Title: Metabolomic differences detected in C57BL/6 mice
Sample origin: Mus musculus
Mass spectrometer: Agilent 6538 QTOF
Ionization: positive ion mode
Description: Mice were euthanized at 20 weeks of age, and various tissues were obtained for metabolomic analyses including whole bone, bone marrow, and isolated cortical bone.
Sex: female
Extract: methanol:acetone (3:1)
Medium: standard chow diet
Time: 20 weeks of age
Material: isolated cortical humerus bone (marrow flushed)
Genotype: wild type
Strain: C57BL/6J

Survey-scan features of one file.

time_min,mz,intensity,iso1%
22.86,693.843,2.9e3,-
22.86,913.775,2.3e3,-
22.86,792.758,1.6e3,-
22.86,438.194,1.4e3,-
22.86,998.743,1.3e3,-
22.86,532.853,1.2e3,-
22.86,128.948,1.1e3,-
22.86,242.277,1.1e3,-
22.88,786.826,2.8e3,-
22.88,912.770,1.7e3,-
22.88,522.586,1.7e3,-
22.88,326.889,1.6e3,-
22.88,736.849,1.6e3,-
22.88,1076.772,1.2e3,-
22.88,1039.732,1.1e3,-
22.88,1200.675,1.0e3,-
22.91,845.787,2.6e3,40
22.91,462.862,2.5e3,-
22.91,228.954,1.8e3,-
22.91,897.806,1.8e3,-
22.91,269.985,1.6e3,-
22.91,871.801,1.4e3,-
22.91,1144.750,1.2e3,-
22.93,954.745,2.8e3,56
22.93,368.423,2.4e3,-
22.93,718.845,2.0e3,-
22.93,1169.740,1.3e3,-
22.93,1023.745,1.2e3,-
22.95,980.758,1.8e3,-
22.95,616.804,1.7e3,-
22.95,640.812,1.7e3,-
22.95,746.881,1.3e3,-
22.95,876.733,1.0e3,-
22.98,598.842,4.5e3,-
22.98,437.190,3.5e3,-
22.98,625.854,3.1e3,-
22.98,750.783,2.8e3,-
22.98,981.762,2.1e3,-
22.98,1226.694,1.4e3,88
22.98,1012.706,1.2e3,-
22.98,1066.719,1.2e3,-
22.98,1253.713,1.2e3,-
23.00,282.277,2.2e3,-
23.00,1048.743,1.8e3,97
23.00,1033.768,1.8e3,-
23.00,708.810,1.7e3,-
23.00,940.795,1.6e3,-
23.00,1158.707,1.6e3,-
23.00,1092.725,1.5e3,-
23.00,1007.765,1.4e3,-
23.00,190.155,1.4e3,-
23.00,1184.714,1.3e3,96
23.00,1194.747,1.3e3,-
23.00,677.859,1.2e3,-
23.00,1268.679,1.1e3,-
23.00,271.147,1.0e3,-
23.02,546.823,2.6e3,-
23.02,379.907,2.3e3,-
23.02,478.838,2.2e3,-
23.02,1022.731,1.9e3,-
23.02,939.784,1.3e3,-
23.02,329.188,1.3e3,-
23.02,204.058,1.1e3,-
23.02,486.371,1.1e3,-
23.02,994.787,1.0e3,-
23.04,682.794,3.3e3,-
23.04,886.758,2.5e3,-
23.04,776.790,1.7e3,-
23.04,1170.719,1.2e3,-
23.04,541.890,1.0e3,-
23.07,718.845,2.3e3,-
23.07,228.949,2.2e3,-
23.07,761.829,2.2e3,-
23.07,996.722,1.6e3,-
23.07,306.151,1.6e3,-
23.07,270.311,1.2e3,-
23.07,432.911,1.1e3,-
23.07,1346.688,1.1e3,-
23.09,490.861,3.2e3,-
23.09,870.780,3.0e3,-
23.09,530.855,2.8e3,-
23.09,818.770,2.8e3,39
23.09,505.860,1.8e3,-
23.09,165.135,1.8e3,-
23.09,1116.731,1.5e3,-
23.09,190.039,1.5e3,-
23.09,203.061,1.3e3,-
23.09,1118.744,1.3e3,-
23.09,800.848,1.3e3,-
23.09,862.791,1.2e3,-
23.09,1320.694,1.1e3,-
23.09,1134.736,1.0e3,-
23.11,447.894,3.5e3,-
23.11,614.810,2.6e3,-
23.11,341.260,1.9e3,-
23.11,804.838,1.7e3,-
23.11,453.164,1.3e3,-
23.11,904.781,1.1e3,-
23.13,888.756,2.2e3,-
23.13,126.969,1.6e3,-
23.13,121.964,1.5e3,-
23.13,252.959,1.4e3,-
23.13,1075.758,1.0e3,-
23.16,369.258,2.1e3,-
23.16,829.814,1.8e3,-
23.16,159.965,1.7e3,-
23.16,164.925,1.2e3,-
23.16,522.594,1.1e3,-
23.16,711.813,1.0e3,-
23.18,666.822,3.7e3,-
23.18,116.106,3.2e3,-
23.18,447.901,2.8e3,-
23.18,160.031,1.6e3,-
23.18,1102.740,1.4e3,-
23.18,814.864,1.4e3,-
23.18,982.770,1.1e3,-
23.20,354.892,3.0e3,-
23.20,786.826,2.7e3,-
23.20,777.799,2.3e3,-
23.20,462.870,2.0e3,-
23.20,709.810,1.8e3,-
23.20,616.813,1.7e3,-
23.20,656.783,1.6e3,-
23.20,998.746,1.3e3,-
23.20,847.786,1.2e3,-
23.23,930.748,1.1e3,-
23.23,1076.771,1.1e3,-
23.23,189.010,1.1e3,-
23.23,1346.705,1.0e3,-
23.23,1295.695,1.0e3,-
23.25,938.769,3.3e3,-
23.25,146.978,2.9e3,-
23.25,106.955,2.2e3,-
23.25,844.781,2.2e3,-
23.25,752.785,2.0e3,-
23.25,1008.788,1.9e3,-
23.25,406.944,1.5e3,-
23.25,610.902,1.5e3,-
23.25,522.586,1.3e3,-
23.25,1253.705,1.2e3,-
23.25,257.097,1.2e3,-
23.25,724.768,1.2e3,-
23.25,600.835,1.2e3,-
23.25,1132.699,1.2e3,-
23.25,177.010,1.0e3,-
23.27,762.809,3.8e3,-
23.27,1090.718,1.9e3,-
23.27,228.954,1.6e3,-
23.27,652.894,1.4e3,-
23.27,596.894,1.4e3,-
23.27,1024.737,1.4e3,-
23.27,453.157,1.2e3,-
23.27,288.150,1.1e3,-
23.29,694.824,3.7e3,-
23.29,289.155,2.3e3,-
23.29,269.985,2.0e3,-
23.29,240.230,1.6e3,-
23.29,1278.703,1.5e3,64
23.29,421.896,1.2e3,-
23.29,153.116,1.1e3,-
23.32,830.796,3.4e3,-
23.32,109.081,2.3e3,-
23.32,684.795,1.9e3,-
23.32,956.747,1.7e3,-
23.32,1144.745,1.6e3,-
23.32,1101.758,1.4e3,-
23.32,1238.716,1.4e3,-
23.32,170.959,1.2e3,-
23.32,902.817,1.1e3,-
23.32,664.874,1.1e3,-
23.32,217.923,1.0e3,-
23.34,1160.706,1.3e3,-
23.34,191.024,1.3e3,-
23.36,116.102,3.6e3,-
23.36,734.812,2.8e3,-
23.36,965.782,2.1e3,-
23.36,708.800,1.7e3,-
23.36,842.860,1.2e3,-
23.36,1228.699,1.2e3,-
23.36,500.897,1.1e3,-
23.38,530.847,2.7e3,-
23.38,163.125,2.2e3,-
23.38,333.144,1.7e3,-
23.38,610.910,1.5e3,-
23.38,489.882,1.4e3,-
23.38,486.371,1.1e3,-
23.38,180.147,1.1e3,-
23.41,231.053,2.3e3,-
23.41,269.991,2.3e3,-
23.41,399.305,1.7e3,-
23.41,310.303,1.6e3,-
23.41,638.894,1.2e3,-
23.41,412.844,1.1e3,-
23.41,1134.730,1.0e3,-
23.43,804.829,2.0e3,-
23.43,1194.745,1.6e3,-
23.43,502.923,1.6e3,-
23.43,113.105,1.4e3,-
23.43,1076.770,1.3e3,-
23.43,976.805,1.3e3,-
